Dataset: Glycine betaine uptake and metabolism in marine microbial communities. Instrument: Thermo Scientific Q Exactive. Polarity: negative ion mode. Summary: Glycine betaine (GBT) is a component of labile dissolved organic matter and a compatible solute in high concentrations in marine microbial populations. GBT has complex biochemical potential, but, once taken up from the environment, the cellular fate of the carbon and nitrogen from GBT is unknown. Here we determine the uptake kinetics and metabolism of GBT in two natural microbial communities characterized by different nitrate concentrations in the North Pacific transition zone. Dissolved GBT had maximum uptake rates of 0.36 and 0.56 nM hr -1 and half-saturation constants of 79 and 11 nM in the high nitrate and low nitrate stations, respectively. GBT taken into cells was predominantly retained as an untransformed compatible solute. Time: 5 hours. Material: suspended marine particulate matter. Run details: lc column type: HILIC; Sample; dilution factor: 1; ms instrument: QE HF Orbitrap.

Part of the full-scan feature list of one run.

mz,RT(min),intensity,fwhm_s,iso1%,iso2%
83.0238,0.08,1.2e7,6,-,-
107.0351,0.08,1.2e7,6,-,-
80.9639,0.08,1.1e7,4,-,-
145.0508,0.08,5.8e6,6,-,-
68.0129,0.08,5.5e6,4,-,-
122.0348,0.08,4.9e6,4,-,-
131.0352,0.08,4.8e6,5,-,-
136.0505,0.08,4.4e6,6,-,-
82.0285,0.08,3.2e6,4,-,-
95.0238,0.08,3.1e6,4,-,-
108.0194,0.08,2.8e6,3,-,-
157.0510,0.08,2.5e6,12,-,-
96.9588,0.08,2.4e6,4,-,-
159.0666,0.08,2.2e6,12,-,-
86.0235,0.08,2.1e6,12,-,-
69.0081,0.08,2.1e6,4,-,-
98.0235,0.08,1.9e6,4,-,-
99.0187,0.08,1.8e6,4,-,-
96.0078,0.08,1.3e6,5,-,-
61.9870,0.12,3.2e7,5,-,-
135.9440,0.12,1.8e7,4,-,-
85.9983,0.12,1.6e7,5,-,-
137.9394,0.12,7.4e6,4,-,-
114.9350,0.12,5.0e6,4,-,-
109.9407,0.12,1.3e6,4,-,-
107.0432,0.13,1.9e6,11,-,-
171.0667,0.13,1.9e6,15,-,-
212.0745,0.15,1.1e8,19,10,4
60.0079,0.15,3.7e6,19,-,-
75.0075,0.15,1.7e6,312,-,-
283.2641,0.15,1.4e6,427,-,-
82.0398,0.18,3.3e6,9,-,-
60.9828,0.20,1.2e6,7,-,-
60.9831,0.30,1.3e6,9,-,-
109.0395,0.38,3.8e6,4,-,-
145.0509,0.38,2.1e6,5,8,-
107.0432,0.38,1.5e6,5,-,-
163.0615,0.38,1.3e6,4,-,-
148.0505,0.38,1.2e6,4,-,-
83.0238,0.49,4.5e6,8,-,-
82.0398,0.49,2.6e6,7,-,-
65.0132,0.49,2.4e6,8,-,-
60.9957,0.53,6.8e6,47,-,-
60.9829,0.57,1.3e6,26,-,-
62.9960,0.59,7.1e6,47,-,-
61.0003,0.60,1.3e6,31,-,-
83.0238,0.62,3.3e6,7,-,-
82.0398,0.62,1.8e6,4,-,-
92.0241,0.62,1.7e6,7,-,-
145.0509,0.62,1.6e6,7,-,-
106.0398,0.67,2.3e7,7,-,-
107.0351,0.67,3.6e6,8,-,-
109.0395,0.67,3.2e6,7,-,-
136.0505,0.67,1.3e6,7,-,-
60.9666,0.71,1.3e6,8,-,-
60.9831,0.73,1.3e6,22,-,-
60.0079,0.75,2.1e6,78,-,-
94.9793,0.78,2.0e6,82,-,-
61.0005,0.93,1.3e6,47,-,-
60.9829,0.95,1.3e6,12,-,-
107.0351,0.98,5.1e6,9,-,-
105.0445,0.98,1.4e6,13,-,-
171.0667,0.98,1.4e6,7,-,-
131.0352,0.98,1.3e6,6,-,-
106.0398,1.01,3.1e7,6,6,-
83.0238,1.01,5.0e6,7,-,-
109.0395,1.01,4.4e6,6,8,-
65.0132,1.01,4.0e6,4,-,-
91.0289,1.01,3.8e6,6,-,-
82.0398,1.01,3.2e6,4,-,-
132.0556,1.01,3.1e6,13,7,-
92.0241,1.01,2.6e6,4,-,-
145.0509,1.01,2.6e6,6,-,-
120.0555,1.01,1.8e6,15,-,-
130.0399,1.01,1.6e6,6,-,-
121.0507,1.01,1.6e6,6,-,-
136.0505,1.01,1.5e6,5,-,-
68.0129,1.01,1.5e6,4,-,-
148.0506,1.01,1.4e6,6,-,-
133.0508,1.01,1.4e6,9,-,-
163.0616,1.01,1.4e6,6,-,-
123.0552,1.01,1.3e6,5,-,-
66.0085,1.01,1.3e6,4,-,-
76.9867,1.17,1.3e6,5,-,-
106.0398,1.29,3.6e7,5,5,1
107.0351,1.29,6.2e6,6,5,-
83.0238,1.29,5.7e6,7,3,-
109.0395,1.29,4.8e6,6,7,-
82.0398,1.29,3.7e6,4,-,-
132.0556,1.29,3.6e6,5,-,-
91.0289,1.29,3.5e6,5,3,-
145.0509,1.29,3.0e6,5,6,-
65.0132,1.29,2.9e6,5,-,-
133.0508,1.29,1.9e6,5,-,-
163.0615,1.29,1.8e6,5,-,-
120.0555,1.29,1.8e6,6,-,-
121.0507,1.29,1.7e6,5,-,-
148.0505,1.29,1.6e6,5,-,-
136.0505,1.29,1.6e6,6,-,-
131.0352,1.29,1.6e6,5,-,-
130.0399,1.29,1.6e6,5,-,-
171.0667,1.29,1.5e6,5,-,-
186.0777,1.29,1.4e6,5,-,-
105.0445,1.29,1.4e6,5,-,-
68.0129,1.29,1.4e6,5,-,-
157.0510,1.29,1.4e6,5,-,-
147.0666,1.29,1.4e6,4,-,-
111.0551,1.29,1.3e6,5,-,-
159.0666,1.29,1.3e6,5,-,-
66.0085,1.29,1.2e6,7,-,-
110.0347,1.29,1.2e6,4,-,-
132.0556,1.40,3.0e6,4,11,6
171.0667,1.40,1.3e6,4,-,-
131.0352,1.40,1.2e6,4,-,-
61.0005,1.42,1.3e6,14,-,-
60.9957,1.50,6.9e6,33,-,-
94.9793,1.56,2.0e6,19,-,-
60.9830,1.56,1.5e6,38,-,-
132.0556,1.62,2.5e6,12,-,-
60.9829,1.64,1.3e6,6,-,-
209.0670,1.73,2.7e6,6,7,14
107.0351,1.76,4.3e6,9,-,-
120.0555,1.76,1.5e6,10,8,-
131.0352,1.76,1.3e6,7,-,-
106.0398,1.78,2.6e7,7,6,-
109.0395,1.78,3.6e6,5,-,-
83.0238,1.78,3.4e6,8,-,-
82.0398,1.78,2.8e6,6,-,-
132.0556,1.78,2.8e6,4,9,5
91.0289,1.78,2.6e6,14,-,-
92.0241,1.78,2.2e6,5,-,-
65.0132,1.78,2.1e6,7,-,-
145.0509,1.78,2.1e6,5,10,-
121.0507,1.78,1.6e6,5,-,-
60.9830,1.78,1.4e6,7,-,-
163.0615,1.78,1.3e6,5,-,-
133.0508,1.78,1.3e6,9,-,-
136.0505,1.78,1.3e6,5,-,-
193.0896,1.82,2.9e7,6,8,4
61.0005,1.82,1.4e6,32,-,-
245.9356,1.84,2.3e6,8,-,-
165.9781,1.84,1.3e6,7,-,-
131.0352,1.89,1.4e6,6,-,-
107.0432,1.89,1.4e6,6,-,-
65.0132,1.92,2.5e6,5,-,-
171.1381,1.95,2.6e6,7,11,-
60.9666,1.95,1.3e6,8,-,-
116.9273,1.98,2.5e6,15,-,-
157.1224,2.00,9.1e6,6,9,-
62.9960,2.00,7.7e6,120,-,-
60.9828,2.00,1.2e6,8,-,-
231.9740,2.03,2.8e6,8,9,-
94.9793,2.03,2.2e6,53,-,-
65.0132,2.06,2.5e6,4,-,-
60.9831,2.06,1.3e6,5,-,-
143.1066,2.09,5.8e6,7,8,-
207.0115,2.11,3.0e7,7,11,5
213.9632,2.11,2.8e6,7,7,8
60.9828,2.14,1.3e6,4,-,-
60.9667,2.14,1.2e6,8,-,-
60.9957,2.18,6.7e6,51,-,-
60.9829,2.20,1.4e6,7,-,-
165.9629,2.23,3.5e6,9,5,9
129.0909,2.23,2.9e6,6,8,-
201.0221,2.23,1.7e6,6,-,-
82.0398,2.23,1.6e6,4,-,-
60.9918,2.24,6.9e8,165,-,-
246.1133,2.24,5.5e7,7,14,1
202.1231,2.24,6.6e6,7,15,-
170.0272,2.27,4.2e6,8,8,5
165.9781,2.29,3.3e6,9,7,9
134.0059,2.38,3.5e6,6,7,4
106.0398,2.42,1.8e7,4,-,-
107.0351,2.42,3.5e6,4,-,-
82.0398,2.42,1.9e6,4,-,-
132.0556,2.42,1.8e6,4,-,-
92.0241,2.42,1.5e6,4,-,-
115.0752,2.44,1.6e7,6,6,-
178.0535,2.44,1.0e7,6,7,4
170.0814,2.45,1.5e6,6,-,-
60.9829,2.47,1.3e6,6,-,-
60.0079,2.48,2.2e6,57,-,-
131.0702,2.48,1.4e6,6,-,-
83.0238,2.50,5.0e6,7,-,-
82.0398,2.50,2.6e6,4,-,-
65.0132,2.50,2.4e6,4,-,-
68.0129,2.50,1.3e6,4,-,-
150.0009,2.53,1.5e6,9,9,-
119.9935,2.53,1.2e6,6,-,-
106.0398,2.56,2.6e7,5,5,1
107.0351,2.56,4.7e6,5,3,-
109.0395,2.56,3.1e6,8,-,-
132.0556,2.56,2.9e6,5,9,-
91.0289,2.56,2.4e6,5,-,-
145.0509,2.56,2.0e6,5,-,-
130.0399,2.56,2.0e6,4,-,-
120.0555,2.56,1.9e6,5,-,-
121.0508,2.56,1.6e6,5,-,-
131.0352,2.56,1.5e6,6,-,-
133.0508,2.56,1.4e6,6,-,-
105.0445,2.56,1.3e6,5,-,-
171.0667,2.56,1.3e6,5,-,-
118.0399,2.56,1.3e6,7,-,-
157.0510,2.56,1.2e6,6,-,-
92.0241,2.57,1.4e6,5,-,-
60.9666,2.64,1.4e6,4,-,-
173.1174,2.65,1.2e6,4,-,-
577.3274,2.67,1.8e6,4,27,-
61.0007,2.67,1.3e6,14,-,-
104.0163,2.68,1.1e7,4,4,-
451.3288,2.68,1.0e7,4,26,5
91.0208,2.68,7.8e6,4,-,-
101.0595,2.68,6.8e6,4,-,-
513.3290,2.68,5.1e6,4,-,-
124.9902,2.68,2.5e6,6,-,-
514.3253,2.68,1.8e6,5,25,-
88.0391,2.68,1.4e6,4,-,-
213.0116,2.69,4.9e6,4,27,-
121.0283,2.69,4.8e6,4,8,-
209.0450,2.69,1.9e6,4,-,-
178.0262,2.69,1.6e6,3,-,-
357.0614,2.69,1.6e6,4,-,-
159.1017,2.69,1.3e6,4,-,-
225.1604,2.71,7.4e7,5,13,1
116.9273,2.83,2.5e6,25,-,-
60.9831,2.83,1.3e6,13,-,-
61.9954,2.86,8.6e6,4,-,-
61.0006,2.87,1.3e6,6,-,-
94.9793,2.90,2.1e6,22,-,-
61.0004,2.92,1.3e6,48,-,-
60.9957,2.95,6.4e6,16,-,-
61.0006,3.02,1.4e6,8,-,-
60.0079,3.07,2.8e6,17,-,-
106.0398,3.09,1.3e7,7,6,-
109.0395,3.09,2.1e6,10,-,-
91.0289,3.09,1.5e6,10,-,-
82.0398,3.09,1.3e6,7,-,-
156.0115,3.10,9.4e6,498,-,-
60.9828,3.13,1.5e6,7,-,-
62.9960,3.16,7.9e6,232,2,-
60.9879,3.19,6.9e6,17,-,-
61.0003,3.21,1.4e6,34,-,-
107.0351,3.27,1.9e6,6,-,-
94.9793,3.39,2.2e6,26,-,-
83.0238,3.39,1.8e6,8,-,-
107.0351,3.39,1.2e6,13,-,-
60.9957,3.44,7.5e6,48,-,-
129.0596,3.49,4.8e6,20,7,-
60.9832,3.55,1.2e6,18,-,-
60.9666,3.60,1.3e6,7,-,-
61.0005,3.72,1.4e6,30,-,-
106.0398,3.74,6.1e6,7,-,-
60.9669,3.80,1.6e6,5,-,-
106.0398,3.81,2.4e7,4,6,-
107.0351,3.81,4.7e6,4,-,-
132.0556,3.81,3.1e6,4,-,-
91.0289,3.81,2.3e6,4,-,-
145.0509,3.81,1.9e6,6,-,-
121.0507,3.81,1.8e6,5,-,-
120.0555,3.81,1.8e6,4,-,-
130.0399,3.81,1.7e6,5,-,-
171.0667,3.81,1.6e6,6,-,-
131.0352,3.81,1.4e6,7,-,-
105.0446,3.81,1.4e6,4,-,-
118.0398,3.81,1.3e6,5,-,-
61.0166,3.81,1.2e6,5,-,-
133.0508,3.81,1.2e6,4,-,-
157.0510,3.81,1.2e6,8,-,-
94.9793,3.86,2.5e6,29,-,-
83.0238,3.91,3.4e6,4,-,-
109.0395,3.91,2.0e6,5,-,-
60.9829,3.91,1.4e6,10,-,-
82.0398,3.91,1.4e6,4,-,-
65.0132,3.92,1.3e6,3,-,-
61.9870,3.94,3.3e6,67,-,-
248.9730,3.95,5.0e7,504,2,-
126.9038,3.95,3.1e6,11,-,-
60.9666,3.97,1.4e6,6,-,-
83.0238,4.06,3.5e6,5,-,-
109.0395,4.06,2.6e6,5,-,-
82.0398,4.06,2.0e6,5,-,-
92.0241,4.06,1.5e6,5,-,-
65.0132,4.06,1.5e6,5,-,-
145.0509,4.06,1.3e6,6,-,-
60.9830,4.08,1.3e6,9,-,-
61.9870,4.11,2.0e7,19,-,-
60.9957,4.11,7.1e6,8,3,-
60.9667,4.11,1.3e6,9,-,-
94.9793,4.14,2.5e6,21,-,-
115.0254,4.17,2.3e6,5,-,-
132.0556,4.20,1.4e6,7,-,-
115.0254,4.22,2.8e6,10,-,-
60.9830,4.23,1.2e6,4,-,-
109.0395,4.25,2.4e6,7,-,-
91.0289,4.25,1.7e6,7,-,-
114.0191,4.25,1.6e6,16,-,-
255.2328,4.25,1.6e6,293,-,-
82.0398,4.25,1.4e6,7,-,-
65.0132,4.25,1.3e6,5,-,-
60.9666,4.26,1.3e6,9,-,-
106.0398,4.33,1.8e7,4,6,-
132.0556,4.33,2.1e6,4,-,-
120.0555,4.33,1.4e6,4,-,-
145.0509,4.33,1.4e6,4,-,-
130.0399,4.33,1.2e6,6,-,-
61.0013,4.34,1.3e6,5,-,-
94.9793,4.36,2.6e6,7,-,-
60.9957,4.42,7.5e6,51,-,-
60.9828,4.42,1.4e6,4,-,-
106.0398,4.44,1.2e7,5,6,-
107.0351,4.44,3.0e6,4,-,-
132.0556,4.45,1.7e6,5,-,-
61.0005,4.50,1.4e6,40,-,-
60.9918,4.53,6.9e8,232,-,-
132.0556,4.58,1.4e6,7,-,-
61.0011,4.64,1.4e6,4,-,-
60.9829,4.67,1.4e6,5,-,-
179.0866,4.69,3.0e6,39,8,-
82.0398,4.72,1.2e6,4,-,-
60.9828,4.73,1.3e6,12,-,-
60.0079,4.79,2.0e6,41,-,-
106.0398,4.84,2.2e7,4,-,-
107.0351,4.84,4.0e6,4,6,-
132.0556,4.84,3.1e6,4,-,-
109.0395,4.84,2.6e6,4,-,-
91.0289,4.84,1.9e6,4,-,-
145.0509,4.84,1.9e6,5,-,-
120.0555,4.84,1.6e6,4,-,-
121.0507,4.84,1.6e6,4,-,-
82.0398,4.84,1.3e6,7,-,-
130.0399,4.84,1.3e6,4,-,-
171.0667,4.84,1.3e6,5,-,-
163.0615,4.84,1.2e6,4,-,-
83.0238,4.89,2.1e6,7,-,-
94.9794,4.90,4.2e6,65,-,-
60.9831,4.92,1.4e6,8,-,-
60.9668,4.94,1.4e6,5,-,-
82.0397,5.01,1.3e6,8,-,-
60.9878,5.08,7.1e6,82,-,-
183.9736,5.09,5.7e6,31,4,11
61.0005,5.14,1.4e6,23,-,-
60.9830,5.18,1.3e6,7,-,-
136.0401,5.28,1.2e6,5,-,-
60.9829,5.32,1.3e6,14,-,-
60.0079,5.38,2.1e6,41,-,-
75.0074,5.40,1.6e6,183,-,-
60.9957,5.42,6.1e6,43,-,-
136.0401,5.45,4.8e6,22,6,-
60.9818,5.45,1.2e6,5,-,-
65.0132,5.46,1.8e6,4,-,-
82.0398,5.46,1.4e6,8,-,-
106.0398,5.52,1.0e7,8,5,-
83.0238,5.52,2.8e6,8,-,-
107.0350,5.52,2.3e6,6,-,-
109.0395,5.52,2.0e6,7,-,-
91.0289,5.52,1.3e6,7,-,-
132.0556,5.57,1.2e6,16,-,-
61.0005,5.77,1.5e6,11,-,-
80.9639,5.78,1.2e6,98,-,-
106.0398,5.84,1.4e7,5,5,-
107.0350,5.84,3.0e6,5,-,-
132.0556,5.84,2.0e6,4,-,-
145.0509,5.84,1.3e6,4,-,-
60.0079,5.89,2.0e6,22,-,-
106.0398,5.94,2.1e7,4,5,-
107.0351,5.94,4.3e6,4,-,-
83.0238,5.94,3.4e6,5,-,-
109.0395,5.94,2.8e6,4,-,-
132.0555,5.94,2.6e6,4,-,-
91.0289,5.94,2.2e6,4,-,-
82.0398,5.94,2.0e6,4,-,-
145.0509,5.94,1.8e6,4,-,-
65.0132,5.94,1.7e6,4,-,-
120.0555,5.94,1.7e6,4,-,-
92.0241,5.94,1.5e6,4,-,-
94.9793,6.07,3.2e6,79,-,-
106.0398,6.10,1.2e7,8,-,-
107.0351,6.10,2.6e6,8,-,-
132.0555,6.10,1.7e6,4,-,-
106.0398,6.24,1.1e7,5,-,-
124.9902,6.29,5.6e6,39,-,-
60.9829,6.36,1.3e6,23,-,-
60.9828,6.50,1.2e6,9,-,-
83.0238,6.52,2.3e6,4,-,-
82.0398,6.52,1.6e6,4,-,-
91.0289,6.52,1.2e6,5,-,-
106.0398,6.64,1.2e7,6,5,-
109.0395,6.64,1.8e6,6,-,-
61.0004,6.66,1.2e6,40,-,-
107.0351,6.69,2.0e6,6,-,-
60.9666,6.71,1.5e6,11,-,-
61.9953,6.72,7.6e6,4,-,-
60.9878,6.91,6.2e6,18,-,-
60.9829,6.92,1.3e6,18,-,-
80.9155,7.00,3.3e7,34,-,-
303.6811,7.00,1.6e6,65,-,-
78.9176,7.02,2.9e7,34,-,-
106.0398,7.02,6.7e6,5,-,-
107.0350,7.02,1.8e6,4,-,-
142.9161,7.10,3.3e6,39,-,-
